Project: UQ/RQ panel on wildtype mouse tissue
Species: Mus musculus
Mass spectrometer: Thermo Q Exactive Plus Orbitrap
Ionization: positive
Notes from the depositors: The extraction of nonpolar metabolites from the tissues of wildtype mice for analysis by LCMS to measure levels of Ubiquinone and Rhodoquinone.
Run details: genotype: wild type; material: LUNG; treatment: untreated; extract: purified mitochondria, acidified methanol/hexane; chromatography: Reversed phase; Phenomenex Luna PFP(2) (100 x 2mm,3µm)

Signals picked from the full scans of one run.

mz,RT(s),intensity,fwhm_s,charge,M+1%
720.690,321,2.0e4,8,-,-
640.663,321,1.8e4,7,-,-
699.406,321,1.8e4,47,-,-
705.133,321,1.7e4,5,1,60
762.689,321,1.6e4,7,-,-
825.710,321,1.5e4,9,-,-
904.818,321,1.5e4,4,-,-
785.681,321,1.3e4,6,-,-
791.555,322,1.7e4,6,-,-
865.772,322,1.6e4,6,-,-
689.529,322,1.5e4,5,-,-
758.571,322,1.5e4,9,1,42
922.737,323,3.4e4,15,-,-
723.501,323,2.3e4,8,-,-
629.501,323,1.9e4,28,-,-
774.586,323,1.7e4,38,-,-
736.661,323,1.7e4,4,-,-
902.688,323,1.6e4,6,-,-
739.663,323,1.4e4,18,-,-
843.710,323,3.2e4,15,1,60
715.581,323,1.9e4,5,-,-
827.718,323,1.8e4,14,-,-
755.674,323,1.6e4,14,-,-
659.510,323,1.6e4,54,-,-
743.622,323,1.5e4,4,-,-
600.606,323,1.2e4,15,-,-
625.399,324,3.6e4,53,-,-
911.709,324,3.5e4,26,-,-
912.756,324,3.3e4,9,-,-
732.558,324,3.1e4,17,-,-
885.696,324,2.9e4,11,-,-
647.423,324,2.6e4,4,-,-
907.660,324,2.4e4,9,-,-
887.770,324,2.4e4,10,-,-
748.553,324,2.4e4,18,-,-
772.656,324,2.3e4,4,1,42
935.700,324,2.2e4,12,-,-
799.700,324,2.1e4,4,-,-
848.785,324,2.0e4,12,-,-
872.745,324,1.9e4,11,-,-
677.664,324,1.8e4,9,-,-
787.626,324,1.8e4,4,-,-
743.429,324,1.5e4,6,-,-
967.673,324,1.3e4,9,-,-
946.737,324,1.2e4,2,-,-
917.700,324,4.1e4,6,-,-
923.749,324,3.8e4,7,-,-
898.749,324,3.2e4,11,-,-
840.702,324,2.9e4,4,-,-
649.433,324,2.0e4,4,-,-
879.585,324,1.9e4,4,-,-
926.766,324,1.7e4,7,-,-
940.794,324,1.6e4,8,-,-
717.555,324,1.5e4,65,-,-
711.638,324,1.5e4,7,-,-
674.514,324,1.4e4,15,-,-
947.726,324,1.4e4,4,-,-
936.724,324,1.2e4,5,-,-
623.386,324,1.2e4,4,-,-
761.587,325,1.3e4,7,-,-
788.602,326,2.1e4,7,-,-
767.531,326,1.9e4,84,-,-
662.007,326,1.5e4,4,-,-
691.030,326,1.2e4,52,-,-
658.638,326,3.4e4,6,1,46
855.754,326,3.1e4,13,-,-
697.562,326,2.0e4,3,-,-
605.520,326,2.0e4,6,-,-
859.685,326,1.5e4,30,-,-
781.695,326,1.3e4,3,-,-
864.775,327,4.0e4,14,1,42
836.741,327,3.8e4,10,1,57
676.663,327,3.3e4,11,-,-
618.599,327,2.4e4,5,-,-
792.582,327,2.1e4,10,-,-
829.720,327,2.1e4,20,-,-
692.698,327,1.6e4,8,1,56
698.558,327,1.5e4,4,-,-
681.671,327,1.4e4,17,-,-
687.201,327,1.4e4,6,-,-
837.588,327,1.4e4,10,-,-
830.735,327,1.3e4,3,-,-
747.548,327,1.3e4,15,-,-
661.642,327,1.2e4,18,-,-
914.793,328,4.1e4,9,1,66
973.745,328,3.0e4,4,-,-
884.699,328,2.4e4,15,-,-
796.525,328,2.3e4,3,-,-
840.714,328,2.2e4,6,-,-
924.751,328,2.2e4,5,-,-
648.462,328,1.3e4,6,-,-
810.719,328,1.3e4,10,-,-
608.641,328,3.6e4,4,-,-
841.697,328,3.5e4,17,-,-
916.806,328,2.9e4,11,1,47
742.543,328,2.0e4,5,-,-
648.628,328,1.3e4,9,-,-
799.723,328,1.2e4,14,-,-
828.707,329,2.5e4,9,-,-
743.541,329,2.4e4,5,-,-
829.734,329,2.1e4,8,-,-
882.769,329,1.6e4,14,-,-
619.425,329,1.4e4,15,-,-
776.736,329,1.4e4,15,-,-
802.501,329,1.3e4,6,1,70
849.784,329,1.3e4,6,-,-
838.765,329,2.0e4,6,-,-
854.733,329,2.0e4,14,-,-
746.551,329,1.8e4,4,-,-
815.674,329,1.8e4,7,-,-
876.819,329,1.7e4,11,-,-
695.685,329,1.6e4,4,-,-
607.385,329,1.4e4,4,-,-
934.830,329,1.4e4,8,-,-
972.771,330,3.9e4,10,-,-
866.728,330,3.6e4,6,-,-
730.565,330,3.1e4,39,-,-
710.508,330,2.3e4,46,-,-
656.520,330,2.0e4,21,-,-
977.735,330,1.8e4,14,1,84
801.499,330,1.3e4,8,-,-
745.673,330,1.3e4,4,-,-
720.716,330,1.3e4,9,-,-
965.692,331,3.9e4,6,1,56
883.677,331,3.1e4,15,1,81
810.555,331,2.3e4,13,-,-
878.771,331,2.2e4,6,-,-
764.712,331,1.6e4,10,-,-
797.713,331,1.5e4,7,-,-
835.583,331,1.2e4,3,-,-
949.723,331,3.2e4,7,-,-
924.735,331,2.9e4,4,-,-
977.719,331,1.9e4,7,-,-
858.681,331,1.9e4,5,-,-
790.583,331,1.7e4,14,-,-
731.491,331,1.7e4,10,-,-
649.439,331,1.5e4,7,-,-
812.516,331,1.4e4,25,-,-
657.510,331,1.3e4,12,-,-
858.661,332,1.5e4,7,-,-
850.771,332,1.5e4,5,1,70
928.746,332,1.4e4,6,-,-
601.461,333,2.4e4,15,-,-
648.478,333,2.2e4,4,-,-
679.677,333,1.9e4,6,-,-
951.711,333,1.8e4,10,-,-
748.705,333,1.8e4,27,-,-
881.768,333,1.5e4,6,-,-
857.723,333,1.4e4,6,-,-
940.766,333,1.3e4,13,-,-
835.571,334,2.3e4,3,-,-
848.792,334,1.5e4,16,-,-
726.458,334,2.4e4,45,-,-
925.721,335,3.2e4,9,1,77
797.635,335,2.6e4,4,-,-
683.635,335,1.9e4,12,1,46
749.551,335,1.6e4,17,-,-
762.562,336,1.7e4,91,-,-
777.578,336,1.4e4,44,-,-
791.705,336,1.3e4,4,-,-
833.582,336,4.1e4,6,1,65
614.486,336,3.1e4,95,-,-
816.718,336,3.0e4,7,-,-
733.548,336,2.0e4,36,-,-
910.705,336,1.8e4,12,-,-
764.697,336,1.8e4,7,-,-
927.761,336,1.5e4,5,-,-
846.767,336,1.5e4,5,-,-
916.660,337,3.0e4,3,-,-
891.654,337,2.3e4,4,-,-
791.554,337,2.2e4,23,-,-
687.409,337,2.1e4,36,-,-
874.669,337,1.9e4,5,-,-
853.749,337,1.8e4,21,-,-
985.278,337,1.5e4,42,-,-
631.634,337,1.3e4,6,-,-
824.737,337,1.2e4,8,-,-
873.693,337,3.9e4,12,-,-
914.780,337,2.9e4,16,-,-
844.739,337,2.5e4,7,-,-
790.701,337,2.3e4,4,-,-
617.475,337,1.8e4,25,-,-
848.646,337,1.6e4,10,-,-
629.606,337,1.3e4,12,-,-
792.594,338,3.9e4,26,1,62
847.667,338,3.5e4,7,-,-
866.795,338,3.2e4,14,-,-
975.742,338,2.2e4,6,-,-
885.689,338,2.1e4,8,-,-
890.817,338,1.9e4,4,-,-
769.623,338,1.7e4,4,1,78
734.563,338,1.7e4,60,-,-
765.689,338,1.4e4,7,-,-
738.669,338,1.3e4,5,-,-
878.793,338,1.3e4,7,-,-
837.599,338,1.3e4,9,-,-
730.424,339,3.7e4,58,-,-
872.748,339,3.7e4,9,-,-
817.453,339,3.3e4,75,-,-
889.641,339,3.3e4,15,-,-
917.681,339,3.1e4,9,-,-
984.275,339,2.9e4,33,-,-
863.623,339,2.8e4,12,1,75
788.606,339,2.5e4,9,-,-
885.707,339,2.4e4,13,-,-
939.735,339,2.0e4,4,-,-
605.407,339,1.8e4,9,-,-
905.622,339,1.7e4,14,-,-
991.722,339,1.7e4,8,1,62
622.651,339,1.6e4,2,-,-
677.474,339,1.4e4,4,-,-
928.724,339,1.3e4,5,-,-
902.692,339,1.3e4,13,-,-
741.672,339,1.2e4,7,-,-
760.578,339,2.9e4,78,1,51
913.723,339,2.2e4,13,-,-
876.814,339,1.9e4,10,-,-
910.688,339,1.9e4,8,-,-
850.779,339,1.7e4,10,-,-
881.756,339,1.6e4,9,-,-
703.536,339,1.4e4,9,-,-
786.603,339,1.4e4,17,-,-
880.759,339,1.4e4,11,-,-
766.693,339,1.4e4,6,-,-
858.672,339,1.3e4,7,-,-
693.465,339,1.3e4,9,-,-
746.561,340,1.8e4,46,-,-
607.391,340,1.5e4,52,-,-
949.727,340,1.3e4,4,-,-
753.516,340,2.3e4,23,-,-
605.531,340,1.8e4,4,1,50
935.694,340,1.8e4,14,-,-
601.476,340,1.5e4,3,-,-
669.426,341,3.2e4,76,-,-
918.843,341,2.7e4,12,-,-
723.508,341,2.7e4,10,1,59
611.617,341,2.7e4,22,-,-
937.722,341,2.5e4,38,-,-
879.591,341,2.1e4,10,-,-
975.758,341,1.7e4,6,-,-
887.720,341,1.7e4,9,-,-
629.495,341,1.5e4,9,1,65
840.767,341,1.5e4,7,-,-
952.757,341,1.4e4,6,-,-
811.559,341,1.4e4,4,-,-
763.556,341,1.3e4,12,-,-
683.630,341,1.3e4,2,-,-
674.508,341,1.2e4,24,-,-
892.814,342,3.8e4,7,-,-
665.662,342,2.5e4,8,1,64
751.520,342,1.8e4,15,-,-
755.694,342,1.6e4,7,-,-
615.484,342,1.5e4,17,-,-
907.640,342,1.5e4,14,-,-
747.540,342,1.3e4,12,-,-
787.630,342,1.8e4,13,-,-
825.736,342,1.5e4,9,-,-
916.822,343,3.1e4,10,-,-
605.522,343,1.6e4,14,-,-
874.672,343,1.5e4,5,-,-
855.743,343,1.5e4,5,-,-
755.679,343,1.3e4,9,-,-
646.645,344,2.9e4,9,-,-
909.685,344,2.9e4,22,-,-
845.733,344,2.3e4,12,-,-
673.525,344,1.8e4,39,-,-
884.694,344,1.5e4,8,-,-
673.647,344,1.3e4,14,-,-
854.737,344,1.3e4,11,-,-
883.676,344,1.8e4,6,-,-
623.384,344,1.8e4,4,-,-
647.417,345,3.9e4,6,1,57
649.429,345,2.0e4,9,-,-
697.650,345,4.1e4,10,-,-
675.662,345,2.4e4,8,-,-
912.725,345,2.4e4,8,-,-
720.733,345,1.7e4,2,-,-
638.667,346,2.9e4,5,-,-
844.727,347,1.8e4,2,-,-
820.765,347,1.6e4,18,-,-
882.767,347,1.8e4,6,1,80
698.661,347,1.7e4,5,-,-
666.461,347,1.7e4,6,-,-
848.798,347,1.4e4,9,-,-
865.788,348,3.4e4,9,-,-
700.552,348,2.1e4,25,-,-
814.652,348,1.9e4,6,-,-
935.707,348,1.9e4,10,-,-
938.746,348,1.7e4,7,-,-
939.743,348,1.6e4,7,-,-
733.548,348,1.5e4,40,-,-
969.715,348,1.5e4,5,-,-
861.690,348,1.3e4,4,-,-
856.740,349,4.1e4,8,1,65
788.612,349,2.4e4,7,-,-
972.795,349,2.3e4,15,1,64
912.716,349,2.0e4,18,-,-
838.763,349,1.9e4,6,1,85
886.704,349,1.8e4,30,1,90
924.285,349,1.3e4,6,-,-
891.808,350,3.3e4,10,-,-
830.738,350,2.8e4,5,-,-
950.809,350,1.7e4,15,-,-
935.694,350,1.4e4,6,-,-
885.701,351,2.8e4,14,-,-
954.763,351,1.7e4,9,-,-
924.781,352,3.1e4,18,-,-
661.502,352,1.9e4,14,-,-
975.788,352,1.6e4,6,-,-
617.468,352,1.4e4,11,-,-
665.585,352,2.6e4,10,1,63
983.678,352,2.6e4,6,1,67
889.657,352,2.3e4,4,-,-
912.730,352,2.2e4,4,-,-
974.809,352,2.0e4,8,-,-
776.578,352,1.9e4,112,-,-
906.816,352,1.7e4,9,-,-
612.507,352,1.5e4,40,-,-
970.723,352,1.3e4,6,-,-
636.669,353,3.4e4,6,-,-
944.692,353,1.9e4,8,-,-
666.463,353,1.8e4,72,-,-
619.426,353,1.6e4,25,-,-
700.559,353,1.5e4,7,-,-
976.811,353,1.5e4,6,-,-
621.630,353,3.9e4,11,1,54
938.740,353,1.3e4,8,-,-
687.549,354,1.5e4,11,-,-
643.613,355,1.5e4,11,-,-
913.721,356,2.0e4,18,-,-
914.759,356,1.5e4,4,-,-
786.601,356,1.3e4,7,-,-
929.735,356,1.6e4,9,-,-
771.627,356,1.5e4,8,-,-
747.535,356,1.3e4,7,-,-
853.750,357,1.7e4,8,-,-
867.677,358,3.8e4,14,-,-
907.646,358,3.1e4,18,-,-
840.667,358,2.8e4,7,1,67
935.672,358,2.3e4,9,-,-
605.413,358,2.2e4,30,-,-
835.567,358,2.0e4,18,-,-
647.458,358,1.6e4,3,-,-
858.668,358,1.5e4,20,-,-
693.477,358,1.5e4,6,-,-
939.753,358,1.4e4,10,-,-
959.683,358,3.2e4,8,1,72
928.729,358,2.9e4,16,-,-
678.678,358,2.1e4,12,1,51
909.666,358,2.0e4,9,-,-
660.668,358,1.5e4,9,1,49
825.698,358,1.5e4,6,-,-
843.700,358,1.3e4,15,-,-
792.725,359,3.5e4,7,1,60
848.781,359,1.7e4,15,-,-
677.472,359,1.7e4,10,-,-
926.820,360,2.1e4,10,-,-
879.772,360,1.7e4,17,-,-
797.667,360,2.9e4,9,1,71
916.805,360,1.5e4,10,-,-
933.671,361,3.5e4,9,1,64
774.567,361,1.7e4,4,-,-
854.588,361,1.6e4,28,-,-
908.656,361,1.5e4,7,-,-
643.517,361,1.4e4,54,-,-
780.562,361,1.3e4,8,-,-
625.400,361,3.9e4,124,-,-
814.639,361,2.2e4,25,1,60
655.381,361,1.8e4,119,-,-
677.481,361,1.7e4,6,-,-
766.689,361,1.7e4,7,-,-
601.476,361,1.6e4,7,-,-
818.462,361,1.5e4,6,-,-
705.510,361,1.4e4,16,-,-
721.499,362,1.6e4,23,-,-
648.468,362,1.2e4,10,-,-
611.617,363,2.6e4,10,-,-
774.448,363,2.3e4,35,1,37
787.624,363,2.2e4,10,-,-
643.367,363,2.0e4,55,-,-
836.582,363,1.6e4,20,-,-
832.635,363,1.5e4,16,-,-
774.590,363,1.5e4,10,-,-
887.712,363,1.5e4,7,-,-
914.754,363,1.4e4,17,-,-
760.464,363,1.3e4,4,-,-
747.539,364,1.3e4,4,-,-
939.745,364,1.5e4,14,-,-
700.560,365,1.7e4,7,-,-
699.402,365,1.5e4,12,-,-
719.548,365,1.3e4,21,-,-
788.614,366,2.5e4,23,1,55
791.557,366,1.6e4,20,-,-
659.511,366,1.5e4,18,-,-
747.555,366,1.3e4,3,-,-
761.583,366,1.3e4,22,-,-
689.527,366,1.8e4,38,-,-
673.532,366,1.7e4,8,-,-
938.731,366,1.5e4,5,-,-
744.575,366,1.5e4,9,-,-
